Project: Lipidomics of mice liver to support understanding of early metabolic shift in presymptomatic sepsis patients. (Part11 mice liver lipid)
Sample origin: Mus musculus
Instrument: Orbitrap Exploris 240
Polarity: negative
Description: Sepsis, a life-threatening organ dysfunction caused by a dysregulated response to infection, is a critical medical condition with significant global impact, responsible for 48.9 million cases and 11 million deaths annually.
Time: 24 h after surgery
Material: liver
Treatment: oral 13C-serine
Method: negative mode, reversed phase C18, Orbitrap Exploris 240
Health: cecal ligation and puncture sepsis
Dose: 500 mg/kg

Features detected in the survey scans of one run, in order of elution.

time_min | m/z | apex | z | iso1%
2.99 | 505.172 | 9.9e4 | 1 | 35
3.00 | 492.194 | 2.3e5 | 1 | 27
3.00 | 445.275 | 1.8e5 | 1 | 30
3.00 | 502.223 | 9.8e4 | 1 | 30
3.00 | 523.252 | 7.2e4 | - | -
3.00 | 517.277 | 6.7e4 | - | -
3.00 | 486.159 | 6.0e4 | - | -
3.00 | 393.278 | 5.9e4 | - | -
3.01 | 595.101 | 1.4e5 | 1 | 46
3.01 | 457.298 | 6.5e4 | - | -
3.01 | 713.096 | 5.6e4 | - | -
3.02 | 467.190 | 3.2e5 | 1 | 28
3.02 | 374.132 | 2.6e5 | 1 | 20
3.02 | 417.207 | 1.3e5 | 1 | 30
3.02 | 421.227 | 1.2e5 | - | -
3.02 | 397.138 | 9.3e4 | 1 | 26
3.02 | 594.395 | 7.9e4 | 1 | 54
3.02 | 476.086 | 7.9e4 | 1 | 32
3.02 | 651.124 | 6.7e4 | - | -
3.02 | 703.476 | 6.6e4 | 1 | 41
3.02 | 400.156 | 5.7e4 | - | -
3.02 | 677.424 | 5.7e4 | - | -
3.02 | 515.148 | 5.7e4 | - | -
3.03 | 356.166 | 1.4e5 | 1 | 22
3.03 | 420.068 | 1.2e5 | 1 | 21
3.03 | 426.103 | 9.2e4 | 1 | 30
3.03 | 509.237 | 6.8e4 | - | -
3.03 | 212.911 | 6.5e4 | - | -
3.03 | 219.892 | 5.9e4 | - | -
3.03 | 221.889 | 5.7e4 | - | -
3.08 | 255.822 | 9.0e4 | - | -
3.08 | 492.109 | 6.7e4 | - | -
3.09 | 252.997 | 1.0e5 | - | -
3.09 | 271.007 | 8.7e4 | - | -
3.10 | 299.002 | 3.3e5 | 1 | 8
3.10 | 217.866 | 5.9e4 | - | -
3.11 | 517.277 | 1.8e5 | - | -
3.11 | 545.272 | 1.7e5 | - | -
3.11 | 486.159 | 1.6e5 | 1 | 28
3.11 | 494.191 | 1.5e5 | 1 | 25
3.11 | 480.170 | 1.0e5 | 1 | 19
3.12 | 759.539 | 1.4e5 | 1 | 48
3.12 | 440.223 | 6.2e4 | - | -
3.12 | 458.861 | 6.0e4 | - | -
3.12 | 531.185 | 5.6e4 | - | -
3.13 | 576.863 | 1.5e5 | - | -
3.13 | 772.454 | 1.2e5 | 1 | 67
3.13 | 487.322 | 1.2e5 | 1 | 23
3.13 | 316.887 | 1.1e5 | - | -
3.13 | 446.845 | 1.0e5 | - | -
3.13 | 384.875 | 8.3e4 | - | -
3.13 | 745.120 | 7.8e4 | - | -
3.13 | 373.045 | 7.6e4 | - | -
3.13 | 529.184 | 6.6e4 | - | -
3.14 | 502.223 | 2.9e5 | 1 | 31
3.14 | 248.900 | 2.7e5 | - | -
3.14 | 297.153 | 2.6e5 | 1 | 19
3.14 | 277.184 | 2.2e5 | 1 | 16
3.14 | 808.572 | 2.1e5 | - | -
3.14 | 265.148 | 1.8e5 | - | -
3.14 | 291.200 | 1.8e5 | - | -
3.14 | 570.211 | 1.7e5 | 1 | 30
3.14 | 859.459 | 1.7e5 | 1 | 60
3.14 | 603.228 | 1.7e5 | 1 | 28
3.14 | 395.274 | 1.6e5 | - | -
3.14 | 457.297 | 1.6e5 | 1 | 36
3.14 | 632.181 | 1.6e5 | 1 | 33
3.14 | 739.567 | 1.6e5 | 1 | 65
3.14 | 671.215 | 1.5e5 | - | -
3.14 | 791.582 | 1.5e5 | 1 | 36
3.14 | 700.168 | 1.5e5 | 1 | 33
3.14 | 381.174 | 1.4e5 | 1 | 36
3.14 | 403.306 | 1.3e5 | 1 | 26
3.14 | 377.273 | 1.3e5 | 1 | 28
3.14 | 305.215 | 1.3e5 | - | -
3.14 | 491.359 | 1.2e5 | 1 | 33
3.14 | 857.462 | 1.2e5 | 1 | 78
3.14 | 309.174 | 9.5e4 | - | -
3.14 | 1005.497 | 8.7e4 | - | -
3.14 | 535.181 | 7.3e4 | - | -
3.14 | 519.185 | 7.1e4 | - | -
3.14 | 859.570 | 6.9e4 | - | -
3.14 | 531.228 | 6.8e4 | - | -
3.14 | 353.200 | 6.7e4 | - | -
3.14 | 677.139 | 6.5e4 | - | -
3.14 | 201.071 | 6.1e4 | - | -
3.14 | 254.917 | 6.1e4 | - | -
3.14 | 514.224 | 6.0e4 | - | -
3.14 | 612.315 | 5.9e4 | - | -
3.14 | 768.156 | 5.6e4 | - | -
3.15 | 339.200 | 3.1e5 | 1 | 23
3.15 | 255.233 | 1.5e5 | - | -
3.15 | 406.309 | 9.3e4 | - | -
3.15 | 293.179 | 8.7e4 | - | -
3.15 | 524.849 | 7.9e4 | 3 | 62
3.15 | 639.403 | 6.9e4 | - | -
3.15 | 443.223 | 6.8e4 | - | -
3.15 | 281.248 | 6.2e4 | - | -
3.15 | 514.833 | 6.1e4 | - | -
3.16 | 581.140 | 2.2e5 | 1 | 50
3.16 | 445.085 | 1.3e5 | - | -
3.16 | 493.204 | 1.0e5 | - | -
3.16 | 410.176 | 6.9e4 | - | -
3.16 | 212.929 | 6.4e4 | - | -
3.16 | 671.098 | 5.8e4 | - | -
3.17 | 641.107 | 2.3e5 | 1 | 51
3.17 | 545.272 | 1.7e5 | 1 | 32
3.17 | 505.172 | 1.5e5 | - | -
3.17 | 248.849 | 5.6e4 | - | -
3.19 | 494.245 | 2.0e5 | - | -
3.19 | 519.145 | 1.7e5 | - | -
3.19 | 521.143 | 1.6e5 | - | -
3.19 | 541.148 | 1.1e5 | - | -
3.19 | 543.146 | 7.7e4 | - | -
3.19 | 535.289 | 6.0e4 | - | -
3.20 | 228.960 | 1.3e5 | - | -
3.20 | 271.007 | 8.2e4 | - | -
3.21 | 607.328 | 6.8e4 | - | -
3.21 | 504.135 | 6.0e4 | - | -
3.22 | 502.137 | 9.5e4 | - | -
3.22 | 492.109 | 8.9e4 | - | -
3.23 | 665.137 | 2.5e5 | 1 | 46
3.23 | 725.123 | 2.4e5 | 1 | 62
3.23 | 521.083 | 1.8e5 | 1 | 43
3.23 | 647.109 | 1.4e5 | 1 | 49
3.24 | 681.096 | 2.1e5 | 1 | 57
3.24 | 581.140 | 1.5e5 | 1 | 50
3.24 | 700.021 | 7.0e4 | - | -
3.24 | 611.133 | 6.6e4 | - | -
3.25 | 535.135 | 1.9e5 | 1 | 44
3.25 | 203.087 | 1.4e5 | - | -
3.25 | 663.995 | 1.4e5 | 1 | 36
3.25 | 649.130 | 1.2e5 | 1 | 45
3.25 | 257.819 | 1.1e5 | - | -
3.25 | 668.033 | 6.3e4 | - | -
3.25 | 701.085 | 6.2e4 | - | -
3.25 | 607.137 | 6.0e4 | - | -
3.25 | 720.011 | 5.6e4 | 1 | 64
3.26 | 680.057 | 2.1e5 | 1 | 54
3.26 | 623.108 | 9.5e4 | 1 | 56
3.26 | 598.130 | 8.8e4 | 1 | 34
3.26 | 203.074 | 7.2e4 | - | -
3.26 | 693.034 | 6.5e4 | 1 | 62
3.27 | 736.519 | 1.4e5 | 1 | 44
3.27 | 254.957 | 1.0e5 | - | -
3.27 | 368.889 | 7.1e4 | - | -
3.30 | 200.859 | 8.1e4 | - | -
3.32 | 313.054 | 6.3e4 | - | -
3.34 | 200.859 | 1.6e5 | - | -
3.35 | 207.837 | 2.6e5 | - | -
3.35 | 205.840 | 2.4e5 | - | -
3.35 | 215.868 | 1.7e5 | - | -
3.35 | 212.911 | 1.1e5 | - | -
3.35 | 225.798 | 1.0e5 | - | -
3.35 | 217.866 | 1.0e5 | - | -
3.35 | 229.920 | 9.5e4 | - | -
3.35 | 225.897 | 9.0e4 | - | -
3.35 | 261.892 | 7.9e4 | - | -
3.35 | 209.834 | 7.6e4 | - | -
3.35 | 229.874 | 6.9e4 | - | -
3.35 | 227.796 | 6.5e4 | - | -
3.35 | 228.846 | 6.4e4 | - | -
3.35 | 231.918 | 6.3e4 | - | -
3.35 | 242.898 | 6.3e4 | - | -
3.38 | 204.974 | 1.4e5 | - | -
3.40 | 255.822 | 1.1e5 | - | -
3.40 | 494.106 | 6.9e4 | 1 | 35
3.42 | 565.281 | 6.1e4 | - | -
3.42 | 621.111 | 6.0e4 | - | -
3.44 | 725.123 | 3.4e5 | 1 | 71
3.45 | 521.083 | 2.8e5 | 1 | 52
3.45 | 746.025 | 9.5e4 | 1 | 67
3.45 | 611.133 | 6.4e4 | 1 | 61
3.45 | 647.108 | 6.0e4 | - | -
3.46 | 737.994 | 6.1e4 | - | -
3.46 | 674.128 | 5.9e4 | 1 | 39
3.47 | 239.949 | 8.0e4 | - | -
3.47 | 218.817 | 5.6e4 | - | -
3.48 | 200.859 | 1.3e5 | - | -
3.56 | 200.859 | 1.6e5 | - | -
3.56 | 681.078 | 7.3e4 | 1 | 70
3.61 | 621.111 | 6.3e4 | - | -
3.66 | 200.859 | 7.5e4 | - | -
3.72 | 868.129 | 2.8e5 | 1 | 68
3.73 | 755.174 | 3.0e5 | 1 | 56
3.73 | 868.050 | 3.0e5 | 1 | 66
3.73 | 746.167 | 2.7e5 | - | -
3.73 | 378.918 | 2.2e5 | - | -
3.73 | 241.057 | 1.8e5 | - | -
3.73 | 203.074 | 1.8e5 | - | -
3.73 | 806.042 | 1.7e5 | 1 | 79
3.73 | 1420.261 | 1.7e5 | - | -
3.73 | 841.071 | 1.4e5 | 1 | 57
3.73 | 995.459 | 1.4e5 | - | -
3.73 | 378.857 | 1.3e5 | - | -
3.73 | 797.164 | 1.3e5 | - | -
3.73 | 857.056 | 1.3e5 | 1 | 74
3.73 | 872.045 | 1.1e5 | - | -
3.73 | 835.553 | 1.1e5 | - | -
3.73 | 498.847 | 8.8e4 | - | -
3.73 | 566.836 | 7.8e4 | - | -
3.73 | 520.831 | 6.9e4 | - | -
3.74 | 771.146 | 3.0e5 | 1 | 76
3.74 | 1421.265 | 3.0e5 | 1 | 103
3.74 | 240.059 | 2.6e5 | - | -
3.74 | 201.071 | 2.4e5 | - | -
3.74 | 834.041 | 2.4e5 | 2 | 110
3.74 | 297.047 | 2.4e5 | - | -
3.74 | 747.169 | 2.3e5 | 1 | 71
3.74 | 815.154 | 2.2e5 | 1 | 61
3.74 | 841.172 | 1.8e5 | - | -
3.74 | 224.028 | 1.6e5 | - | -
3.74 | 446.905 | 1.3e5 | - | -
3.74 | 225.025 | 1.2e5 | - | -
3.74 | 227.495 | 1.1e5 | - | -
3.74 | 882.550 | 1.1e5 | - | -
3.74 | 891.169 | 1.1e5 | - | -
3.74 | 855.053 | 1.0e5 | - | -
3.74 | 955.101 | 1.0e5 | - | -
3.74 | 817.070 | 1.0e5 | - | -
3.74 | 893.170 | 8.8e4 | - | -
3.74 | 854.050 | 7.7e4 | - | -
3.74 | 305.927 | 7.0e4 | - | -
3.74 | 365.884 | 7.0e4 | - | -
3.75 | 843.146 | 3.1e5 | 1 | 68
3.75 | 1456.239 | 2.7e5 | 1 | 110
3.75 | 844.013 | 2.6e5 | 1 | 69
3.75 | 845.060 | 1.0e5 | - | -
3.75 | 628.806 | 9.2e4 | - | -
3.75 | 813.193 | 8.3e4 | - | -
3.75 | 844.060 | 7.4e4 | - | -
3.75 | 696.794 | 6.9e4 | - | -
3.76 | 744.046 | 1.7e5 | 1 | 53
3.76 | 835.040 | 1.6e5 | - | -
3.76 | 849.008 | 1.5e5 | - | -
3.76 | 521.101 | 1.4e5 | - | -
3.76 | 424.911 | 9.0e4 | - | -
3.76 | 300.902 | 8.7e4 | - | -
3.76 | 754.075 | 7.7e4 | - | -
3.76 | 645.130 | 7.6e4 | - | -
3.77 | 313.054 | 5.9e4 | - | -
3.78 | 443.247 | 8.6e4 | - | -
3.78 | 578.141 | 7.0e4 | - | -
3.79 | 559.216 | 3.1e5 | 1 | 46
3.79 | 736.015 | 7.2e4 | - | -
3.79 | 568.112 | 6.0e4 | - | -
3.83 | 794.497 | 1.1e5 | 1 | 42
3.84 | 271.007 | 8.7e4 | - | -
3.87 | 755.115 | 1.2e5 | 1 | 59
3.87 | 917.539 | 6.3e4 | 1 | 50
3.89 | 492.109 | 6.5e4 | 1 | 30
3.90 | 205.840 | 2.9e5 | - | -
3.90 | 200.859 | 2.2e5 | - | -
3.90 | 352.854 | 7.3e4 | - | -
3.91 | 841.502 | 2.0e5 | 1 | 67
3.96 | 207.837 | 3.2e5 | - | -
3.96 | 217.866 | 1.3e5 | - | -
3.96 | 229.920 | 1.3e5 | - | -
3.96 | 212.911 | 1.2e5 | - | -
3.96 | 225.798 | 9.3e4 | - | -
3.96 | 303.939 | 8.3e4 | - | -
3.96 | 218.817 | 7.3e4 | - | -
3.96 | 418.072 | 6.3e4 | - | -
3.96 | 227.796 | 6.0e4 | - | -
3.97 | 602.446 | 1.0e5 | 1 | 38
3.98 | 560.435 | 8.1e4 | 1 | 59
3.99 | 448.099 | 9.9e4 | - | -
4.00 | 383.189 | 2.1e5 | - | -
4.00 | 445.239 | 1.0e5 | 1 | 25
4.00 | 867.517 | 8.2e4 | 1 | 63
4.00 | 454.134 | 8.0e4 | 1 | 29
4.01 | 495.221 | 2.3e5 | 1 | 27
4.01 | 412.192 | 2.0e5 | 1 | 25
4.01 | 402.163 | 1.6e5 | 1 | 32
4.01 | 384.196 | 1.0e5 | 1 | 26
4.01 | 425.169 | 7.7e4 | - | -
4.01 | 537.268 | 7.3e4 | - | -
4.01 | 362.873 | 5.7e4 | - | -
4.03 | 721.128 | 8.3e4 | 1 | 62
4.03 | 428.187 | 5.9e4 | - | -
4.04 | 755.115 | 1.1e5 | 1 | 64
4.04 | 885.488 | 9.7e4 | - | -
4.04 | 219.892 | 8.0e4 | - | -
4.05 | 249.978 | 2.1e5 | - | -
4.05 | 225.897 | 1.3e5 | - | -
4.05 | 352.854 | 8.5e4 | - | -
4.05 | 221.889 | 7.6e4 | - | -
4.05 | 239.903 | 5.9e4 | - | -
4.07 | 725.122 | 5.9e4 | - | -
4.09 | 200.859 | 1.1e5 | - | -
4.09 | 510.197 | 1.1e5 | - | -
4.09 | 494.106 | 8.2e4 | 1 | 19
4.10 | 221.842 | 2.7e5 | - | -
4.10 | 215.868 | 2.1e5 | - | -
4.10 | 818.066 | 1.2e5 | 1 | 72
4.10 | 239.949 | 1.1e5 | - | -
4.10 | 502.138 | 1.1e5 | 1 | 21
4.10 | 546.174 | 9.8e4 | 1 | 32
4.10 | 261.892 | 9.8e4 | - | -
4.10 | 229.874 | 9.1e4 | - | -
4.10 | 808.038 | 8.0e4 | 1 | 52
4.10 | 303.939 | 7.2e4 | - | -
4.10 | 263.889 | 6.4e4 | - | -
4.10 | 512.194 | 5.6e4 | - | -
4.11 | 801.141 | 1.8e5 | 1 | 47
4.11 | 764.550 | 1.6e5 | 1 | 49
4.15 | 748.052 | 1.3e5 | 1 | 48
4.15 | 758.080 | 7.1e4 | 1 | 71
4.15 | 752.047 | 6.0e4 | - | -
4.16 | 200.859 | 8.9e4 | - | -
4.16 | 740.021 | 6.5e4 | - | -
4.19 | 504.135 | 6.5e4 | - | -
4.23 | 239.949 | 1.3e5 | - | -
4.23 | 231.917 | 9.2e4 | - | -
4.23 | 352.854 | 8.1e4 | - | -
4.23 | 242.898 | 8.0e4 | - | -
4.23 | 420.841 | 7.3e4 | 1 | 39
4.23 | 228.846 | 6.7e4 | - | -
4.23 | 416.074 | 6.6e4 | - | -
4.23 | 220.814 | 6.6e4 | - | -
4.23 | 227.795 | 6.4e4 | - | -
4.23 | 313.968 | 5.9e4 | - | -
4.24 | 604.461 | 1.2e5 | 1 | 37
4.27 | 793.502 | 1.1e5 | 1 | 66
4.33 | 867.517 | 8.9e4 | 1 | 51
4.33 | 843.518 | 5.9e4 | 1 | 61
4.33 | 616.461 | 5.8e4 | 1 | 41
4.34 | 671.099 | 1.1e5 | - | -
4.34 | 672.100 | 9.3e4 | 1 | 57
4.35 | 574.451 | 2.8e5 | 1 | 34
4.37 | 916.007 | 7.4e4 | - | -
4.37 | 914.010 | 6.6e4 | - | -
4.37 | 915.009 | 6.2e4 | - | -
4.38 | 905.112 | 2.0e5 | 1 | 73
4.39 | 831.113 | 8.2e4 | 1 | 76
4.40 | 917.007 | 5.7e4 | - | -
4.41 | 769.502 | 1.8e5 | 1 | 53
4.43 | 774.021 | 1.9e5 | 1 | 60
4.43 | 755.961 | 1.5e5 | 1 | 59
4.43 | 753.964 | 1.1e5 | 1 | 68
4.43 | 788.074 | 7.8e4 | - | -
4.43 | 769.148 | 6.1e4 | 1 | 64
4.44 | 727.101 | 3.0e5 | 1 | 57
4.44 | 805.078 | 6.4e4 | 1 | 52
4.44 | 815.972 | 5.6e4 | - | -
4.45 | 695.130 | 9.5e4 | 1 | 50
4.46 | 255.822 | 1.2e5 | - | -
4.49 | 574.451 | 1.9e5 | 1 | 28
4.49 | 346.177 | 1.4e5 | 1 | 15
4.65 | 618.477 | 1.5e5 | - | -
4.65 | 574.451 | 8.0e4 | 1 | 41
4.66 | 855.503 | 9.9e4 | 1 | 57
4.67 | 881.518 | 9.0e4 | 1 | 60
4.70 | 200.859 | 1.4e5 | - | -
4.70 | 230.843 | 5.6e4 | - | -
4.71 | 278.908 | 8.1e4 | - | -
4.71 | 858.549 | 7.4e4 | - | -
4.72 | 905.061 | 3.0e5 | 1 | 86
4.72 | 905.113 | 2.0e5 | 1 | 42
4.72 | 232.915 | 1.1e5 | - | -
4.72 | 327.921 | 6.4e4 | - | -
4.74 | 941.145 | 2.6e5 | 1 | 84
4.74 | 203.074 | 1.7e5 | - | -
4.74 | 872.544 | 1.3e5 | - | -
4.74 | 700.804 | 7.5e4 | - | -
4.74 | 628.807 | 5.6e4 | - | -
4.75 | 907.060 | 3.4e5 | 1 | 54
4.75 | 917.167 | 3.0e5 | 1 | 70
4.75 | 886.135 | 2.8e5 | 1 | 60
4.75 | 847.161 | 2.7e5 | 1 | 77
4.75 | 683.437 | 2.4e5 | 1 | 34
4.75 | 224.028 | 2.2e5 | - | -
4.75 | 880.059 | 1.6e5 | - | -
4.75 | 871.184 | 1.2e5 | - | -
4.75 | 514.892 | 1.1e5 | - | -
4.75 | 644.850 | 1.1e5 | - | -
4.75 | 931.074 | 9.9e4 | - | -
4.75 | 227.494 | 9.2e4 | - | -
4.75 | 322.887 | 8.4e4 | - | -
4.75 | 654.807 | 7.6e4 | - | -
4.75 | 960.072 | 7.2e4 | - | -
4.75 | 915.090 | 6.9e4 | - | -
4.75 | 722.794 | 5.9e4 | - | -
4.76 | 845.164 | 2.4e5 | 1 | 81
4.76 | 829.193 | 2.3e5 | 1 | 56
4.76 | 943.070 | 2.2e5 | 1 | 94
4.76 | 942.068 | 2.2e5 | - | -
4.76 | 201.071 | 1.7e5 | - | -
4.76 | 872.184 | 1.5e5 | - | -
4.76 | 929.068 | 1.2e5 | - | -
4.76 | 889.174 | 1.2e5 | - | -
4.76 | 890.174 | 1.1e5 | 1 | 82
4.76 | 225.025 | 1.0e5 | - | -
4.76 | 928.069 | 1.0e5 | - | -
4.76 | 916.088 | 1.0e5 | - | -
4.76 | 890.089 | 9.5e4 | - | -
4.76 | 305.917 | 8.5e4 | - | -
4.76 | 576.802 | 7.9e4 | - | -
4.76 | 592.837 | 7.8e4 | - | -
4.76 | 294.954 | 7.7e4 | - | -
